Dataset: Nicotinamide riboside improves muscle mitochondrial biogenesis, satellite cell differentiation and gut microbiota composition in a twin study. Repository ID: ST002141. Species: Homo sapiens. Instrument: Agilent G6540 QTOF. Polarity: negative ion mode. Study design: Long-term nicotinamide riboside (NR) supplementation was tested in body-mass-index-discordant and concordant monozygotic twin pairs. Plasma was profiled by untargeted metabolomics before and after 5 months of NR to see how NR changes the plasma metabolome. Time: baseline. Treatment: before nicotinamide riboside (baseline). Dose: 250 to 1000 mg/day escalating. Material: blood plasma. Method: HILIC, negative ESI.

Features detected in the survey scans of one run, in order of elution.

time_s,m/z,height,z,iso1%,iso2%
395,472.995,9.4e2,-,-,-
395,470.997,9.2e2,-,-,-
395,462.994,8.4e2,-,-,-
395,538.995,8.2e2,-,-,-
395,658.991,8.0e2,-,-,-
395,532.997,7.9e2,-,-,-
395,506.992,8.6e2,-,-,-
395,252.995,8.6e2,-,-,-
395,467.000,8.6e2,-,-,-
395,312.996,8.1e2,-,-,-
395,294.989,8.0e2,-,-,-
396,514.998,9.0e2,-,-,-
396,384.991,8.4e2,-,-,-
396,537.001,7.8e2,-,-,-
397,392.994,1.0e3,-,-,-
397,406.995,7.8e2,-,-,-
397,743.006,7.8e2,-,-,-
397,452.995,8.8e2,-,-,-
397,494.993,8.3e2,-,-,-
397,663.006,7.7e2,-,-,-
398,284.997,8.0e2,-,-,-
398,709.009,7.9e2,-,-,-
399,396.992,9.1e2,-,-,-
399,673.000,8.9e2,-,-,-
399,336.992,8.6e2,-,-,-
399,340.995,8.3e2,-,-,-
399,373.000,8.2e2,-,-,-
399,379.000,8.1e2,-,-,-
399,492.999,7.6e2,-,-,-
400,341.001,8.8e2,-,-,-
400,568.997,8.7e2,-,-,-
400,226.994,9.0e2,-,-,-
400,424.989,8.4e2,-,-,-
401,352.987,9.1e2,-,-,-
401,553.000,8.6e2,-,-,-
401,446.990,8.0e2,-,-,-
401,535.002,7.9e2,-,-,-
401,346.996,9.5e2,-,-,-
401,454.997,8.6e2,-,-,-
401,659.002,8.1e2,-,-,-
402,581.003,8.8e2,-,-,-
402,416.998,8.7e2,-,-,-
402,668.999,8.4e2,-,-,-
402,368.997,8.1e2,-,-,-
403,320.996,8.9e2,-,-,-
403,652.998,8.2e2,-,-,-
403,502.993,8.1e2,-,-,-
403,534.996,7.8e2,-,-,-
403,737.002,7.6e2,-,-,-
403,504.994,7.9e2,-,-,-
403,340.991,7.6e2,-,-,-
404,572.999,1.0e3,-,-,-
404,473.000,8.6e2,-,-,-
404,742.995,8.3e2,-,-,-
404,711.003,7.8e2,-,-,-
404,566.998,9.1e2,-,-,-
404,391.000,8.9e2,-,-,-
404,302.990,8.4e2,-,-,-
404,441.000,8.2e2,-,-,-
405,218.989,1.1e3,-,-,-
405,490.995,9.3e2,-,-,-
405,382.994,9.1e2,-,-,-
405,448.988,8.0e2,-,-,-
406,464.996,1.0e3,-,-,-
406,422.997,8.1e2,-,-,-
406,250.993,8.0e2,-,-,-
406,532.999,1.1e3,-,-,-
406,318.985,9.2e2,-,-,-
406,468.992,7.6e2,-,-,-
407,548.996,8.4e2,-,-,-
407,280.984,8.3e2,-,-,-
407,531.004,7.6e2,-,-,-
408,230.988,8.6e2,-,-,-
408,448.998,7.9e2,-,-,-
408,681.005,7.8e2,-,-,-
409,418.993,9.1e2,-,-,-
409,500.994,8.8e2,-,-,-
409,689.003,8.4e2,-,-,-
409,432.996,8.3e2,-,-,-
410,450.997,8.8e2,-,-,-
410,544.997,8.8e2,-,-,-
410,722.992,8.3e2,-,-,-
411,370.993,8.4e2,-,-,-
411,404.993,8.5e2,-,-,-
411,386.998,8.3e2,-,-,-
411,426.989,8.2e2,-,-,-
411,248.961,7.8e2,-,-,-
411,338.994,7.6e2,-,-,-
411,627.004,7.6e2,-,-,-
412,186.104,9.0e2,-,-,-
412,482.998,8.2e2,-,-,-
412,318.989,9.6e2,-,-,-
413,372.993,8.8e2,-,-,-
413,322.994,7.7e2,-,-,-
413,570.995,7.7e2,-,-,-
413,439.000,7.7e2,-,-,-
414,490.994,9.7e2,-,-,-
414,486.992,8.6e2,-,-,-
415,853.008,8.6e2,-,-,-
415,482.991,8.1e2,-,-,-
416,433.000,8.5e2,-,-,-
416,450.990,8.2e2,-,-,-
417,276.993,1.1e3,-,-,-
417,649.005,8.8e2,-,-,-
417,565.002,7.8e2,-,-,-
417,268.987,1.1e3,-,-,-
417,308.998,1.1e3,-,-,-
417,356.996,1.1e3,-,-,-
417,374.993,9.5e2,-,-,-
417,388.989,8.6e2,-,-,-
417,268.055,8.2e2,-,-,-
417,633.004,7.9e2,-,-,-
418,516.996,8.5e2,-,-,-
418,468.994,8.4e2,-,-,-
418,485.000,7.9e2,-,-,-
419,440.997,1.1e3,-,-,-
419,589.003,9.7e2,-,-,-
419,520.995,9.0e2,-,-,-
419,562.998,8.8e2,-,-,-
419,512.997,8.0e2,-,-,-
419,326.991,1.0e3,-,-,-
419,532.997,7.9e2,-,-,-
420,600.996,9.5e2,-,-,-
420,408.993,8.5e2,-,-,-
420,605.000,9.4e2,-,-,-
420,635.000,9.3e2,-,-,-
420,535.002,7.8e2,-,-,-
421,318.984,9.3e2,-,-,-
421,338.990,9.3e2,-,-,-
421,332.997,7.7e2,-,-,-
421,654.999,7.6e2,-,-,-
422,382.993,9.3e2,-,-,-
422,518.999,7.7e2,-,-,-
422,276.991,8.9e2,-,-,-
422,540.996,8.2e2,-,-,-
422,611.007,7.8e2,-,-,-
423,714.996,8.2e2,-,-,-
423,470.995,8.2e2,-,-,-
423,324.993,1.1e3,-,-,-
423,454.999,9.4e2,-,-,-
423,508.996,8.5e2,-,-,-
423,596.997,8.4e2,-,-,-
424,602.991,1.0e3,-,-,-
424,423.004,8.2e2,-,-,-
425,358.993,1.1e3,-,-,-
425,300.993,9.8e2,-,-,-
425,344.997,9.0e2,-,-,-
425,372.995,8.9e2,-,-,-
425,565.001,7.8e2,-,-,-
426,452.996,8.8e2,-,-,-
426,418.995,8.5e2,-,-,-
426,422.995,8.4e2,-,-,-
426,518.993,7.8e2,-,-,-
426,416.995,7.8e2,-,-,-
427,663.001,9.0e2,-,-,-
427,334.994,8.0e2,-,-,-
427,300.990,7.9e2,-,-,-
428,468.994,9.1e2,-,-,-
429,384.992,8.7e2,-,-,-
430,697.004,8.5e2,-,-,-
430,645.002,7.6e2,-,-,-
431,432.995,9.1e2,-,-,-
431,364.989,8.8e2,-,-,-
431,470.990,8.5e2,-,-,-
431,519.001,8.5e2,-,-,-
431,318.988,9.9e2,-,-,-
431,426.985,8.3e2,-,-,-
431,508.992,8.2e2,-,-,-
431,230.987,7.7e2,-,-,-
432,517.002,7.6e2,-,-,-
433,268.986,1.1e3,-,-,-
433,444.993,8.7e2,-,-,-
433,404.994,8.5e2,-,-,-
433,310.997,7.7e2,-,-,-
433,348.996,7.6e2,-,-,-
433,456.998,9.0e2,-,-,-
433,388.994,8.2e2,-,-,-
433,400.989,8.1e2,-,-,-
433,581.002,8.1e2,-,-,-
433,438.997,8.0e2,-,-,-
433,661.003,7.7e2,-,-,-
433,448.988,7.6e2,-,-,-
434,314.991,9.1e2,-,-,-
434,340.999,8.4e2,-,-,-
434,522.999,8.3e2,-,-,-
434,547.004,8.0e2,-,-,-
434,406.996,8.7e2,-,-,-
435,276.994,1.1e3,-,-,-
435,294.985,1.1e3,-,-,-
436,528.998,8.2e2,-,-,-
436,614.999,7.8e2,-,-,-
436,332.997,1.0e3,-,-,-
436,368.992,8.3e2,-,-,-
436,343.995,8.1e2,-,-,-
436,505.002,8.1e2,-,-,-
436,773.000,7.9e2,-,-,-
437,382.995,8.5e2,-,-,-
437,452.995,7.9e2,-,-,-
437,446.993,9.7e2,-,-,-
437,534.993,7.6e2,-,-,-
438,420.995,8.8e2,-,-,-
438,572.995,8.3e2,-,-,-
438,344.992,8.2e2,-,-,-
438,433.000,8.1e2,-,-,-
439,426.996,7.9e2,-,-,-
439,454.995,7.7e2,-,-,-
439,390.994,1.0e3,-,-,-
439,434.996,7.8e2,-,-,-
440,440.994,8.1e2,-,-,-
441,244.987,1.0e3,-,-,-
441,350.988,8.4e2,-,-,-
441,511.003,8.1e2,-,-,-
441,354.985,8.1e2,-,-,-
442,408.994,9.2e2,-,-,-
442,546.999,8.5e2,-,-,-
443,372.994,8.1e2,-,-,-
443,430.994,8.0e2,-,-,-
443,490.993,7.8e2,-,-,-
444,318.983,9.6e2,-,-,-
444,350.995,8.2e2,-,-,-
444,569.011,7.6e2,-,-,-
444,458.992,9.1e2,-,-,-
444,400.998,8.9e2,-,-,-
445,465.001,8.3e2,-,-,-
445,516.996,8.1e2,-,-,-
445,784.994,8.0e2,-,-,-
445,436.997,7.9e2,-,-,-
445,567.000,1.0e3,-,-,-
446,320.996,8.1e2,-,-,-
446,585.000,8.0e2,-,-,-
447,356.995,1.1e3,-,-,-
447,596.997,8.0e2,-,-,-
447,520.992,8.0e2,-,-,-
447,294.988,9.9e2,-,-,-
447,306.995,7.6e2,-,-,-
448,432.993,9.1e2,-,-,-
448,629.002,8.3e2,-,-,-
449,442.996,8.3e2,-,-,-
449,368.998,8.2e2,-,-,-
449,376.991,7.6e2,-,-,-
450,226.995,7.6e2,-,-,-
451,354.994,1.0e3,-,-,-
451,564.994,8.2e2,-,-,-
452,352.997,8.8e2,-,-,-
452,635.000,8.3e2,-,-,-
452,416.991,8.2e2,-,-,-
452,694.992,7.8e2,-,-,-
452,134.865,1.0e3,-,-,-
453,162.839,8.9e2,-,-,-
453,318.988,9.0e2,-,-,-
455,465.002,8.8e2,-,-,-
455,438.996,8.1e2,-,-,-
455,619.000,7.9e2,-,-,-
456,160.842,9.8e2,-,-,-
456,350.992,8.2e2,-,-,-
456,779.009,9.3e2,-,-,-
457,488.992,9.3e2,-,-,-
457,553.005,8.2e2,-,-,-
457,590.997,7.6e2,-,-,-
458,132.868,8.5e2,-,-,-
458,244.987,1.2e3,-,-,-
458,336.992,9.4e2,-,-,-
458,468.995,8.0e2,-,-,-
459,334.997,8.8e2,-,-,-
459,538.996,8.6e2,-,-,-
459,349.001,8.1e2,-,-,-
459,306.995,8.5e2,-,-,-
459,544.996,8.0e2,-,-,-
459,604.999,7.7e2,-,-,-
460,456.994,8.0e2,-,-,-
460,418.991,7.8e2,-,-,-
461,421.002,7.6e2,-,-,-
461,564.996,8.4e2,-,-,-
461,388.991,8.2e2,-,-,-
461,508.995,8.1e2,-,-,-
461,470.996,7.9e2,-,-,-
461,482.990,7.8e2,-,-,-
462,757.013,7.7e2,-,-,-
462,448.997,7.7e2,-,-,-
463,326.991,1.1e3,-,-,-
463,423.001,9.1e2,-,-,-
463,644.995,8.5e2,-,-,-
463,316.989,8.1e2,-,-,-
463,406.996,8.1e2,-,-,-
463,662.996,7.7e2,-,-,-
464,370.998,8.5e2,-,-,-
464,566.996,8.1e2,-,-,-
465,490.992,8.6e2,-,-,-
465,504.991,7.6e2,-,-,-
465,528.999,7.6e2,-,-,-
466,218.988,9.4e2,-,-,-
466,432.996,7.7e2,-,-,-
466,352.995,8.2e2,-,-,-
466,532.995,8.0e2,-,-,-
467,340.996,8.5e2,-,-,-
467,268.986,8.1e2,-,-,-
467,294.984,1.1e3,-,-,-
467,230.989,7.8e2,-,-,-
469,472.995,8.4e2,-,-,-
469,515.000,7.6e2,-,-,-
469,587.000,7.6e2,-,-,-
469,318.985,8.5e2,-,-,-
469,408.994,8.1e2,-,-,-
469,130.993,7.7e2,-,-,-
470,426.992,9.4e2,-,-,-
470,622.997,8.3e2,-,-,-
471,440.998,8.9e2,-,-,-
471,498.996,8.3e2,-,-,-
471,322.995,7.9e2,-,-,-
471,338.994,7.9e2,-,-,-
472,585.001,7.6e2,-,-,-
472,542.996,7.6e2,-,-,-
473,350.990,1.1e3,-,-,-
473,244.989,9.5e2,-,-,-
473,488.994,7.8e2,-,-,-
474,484.997,8.1e2,-,-,-
474,372.990,7.7e2,-,-,-
474,549.004,1.0e3,-,-,-
474,390.998,9.8e2,-,-,-
475,346.816,9.2e2,-,-,-
475,336.859,8.5e2,-,-,-
477,762.999,8.4e2,-,-,-
477,384.997,9.8e2,-,-,-
478,402.997,8.9e2,-,-,-
478,634.998,8.0e2,-,-,-
478,416.996,7.9e2,-,-,-
478,632.993,7.8e2,-,-,-
478,536.996,7.6e2,-,-,-
478,400.995,9.0e2,-,-,-
478,831.003,7.6e2,-,-,-
479,520.998,8.4e2,-,-,-
479,560.994,7.7e2,-,-,-
480,318.985,1.2e3,-,-,-
480,537.003,9.1e2,-,-,-
480,422.992,8.5e2,-,-,-
480,354.990,8.1e2,-,-,-
480,649.000,8.1e2,-,-,-
480,651.009,7.7e2,-,-,-
480,274.994,7.6e2,-,-,-
480,532.989,7.9e2,-,-,-
481,436.999,9.5e2,-,-,-
481,883.016,8.0e2,-,-,-
481,645.002,7.6e2,-,-,-
481,529.007,7.6e2,-,-,-
481,342.988,8.4e2,-,-,-
482,376.989,9.6e2,-,-,-
483,356.995,8.3e2,-,-,-
483,630.992,7.9e2,-,-,-
483,476.994,7.6e2,-,-,-
483,314.992,9.1e2,-,-,-
484,478.994,8.4e2,-,-,-
484,554.995,8.0e2,-,-,-
485,336.990,7.7e2,-,-,-
487,368.987,8.5e2,-,-,-
488,538.831,9.4e2,-,-,-
488,432.992,7.9e2,-,-,-
489,296.999,9.3e2,-,-,-
489,134.865,9.1e2,-,-,-
490,672.997,8.1e2,-,-,-
491,300.993,8.7e2,-,-,-
493,374.988,9.8e2,-,-,-
493,490.992,8.4e2,-,-,-
494,480.998,7.9e2,-,-,-
494,268.986,8.9e2,-,-,-
495,356.997,1.0e3,-,-,-
496,324.993,1.0e3,-,-,-
496,130.992,7.9e2,-,-,-
496,332.998,8.3e2,-,-,-
496,515.000,7.8e2,-,-,-
497,160.843,8.4e2,-,-,-
497,262.994,8.0e2,-,-,-
497,637.000,7.6e2,-,-,-
497,470.997,8.9e2,-,-,-
497,389.005,7.9e2,-,-,-
499,226.995,7.7e2,-,-,-
499,490.995,8.8e2,-,-,-
500,314.989,8.8e2,-,-,-
501,368.997,9.8e2,-,-,-
501,418.992,8.9e2,-,-,-
501,396.992,7.9e2,-,-,-
501,468.997,7.7e2,-,-,-
502,743.005,7.8e2,-,-,-
502,484.988,7.7e2,-,-,-
504,388.999,8.9e2,-,-,-
504,504.999,8.2e2,-,-,-
504,400.992,7.9e2,-,-,-
505,360.993,8.1e2,-,-,-
505,370.996,8.0e2,-,-,-
505,654.999,8.5e2,-,-,-
505,599.000,8.1e2,-,-,-
506,548.995,8.2e2,-,-,-
506,462.991,8.1e2,-,-,-
507,582.999,8.1e2,-,-,-
507,432.994,7.8e2,-,-,-
508,308.999,8.2e2,-,-,-
508,390.996,8.6e2,-,-,-
509,268.987,1.0e3,-,-,-
509,406.995,9.9e2,-,-,-
511,454.996,8.8e2,-,-,-
511,501.001,7.7e2,-,-,-
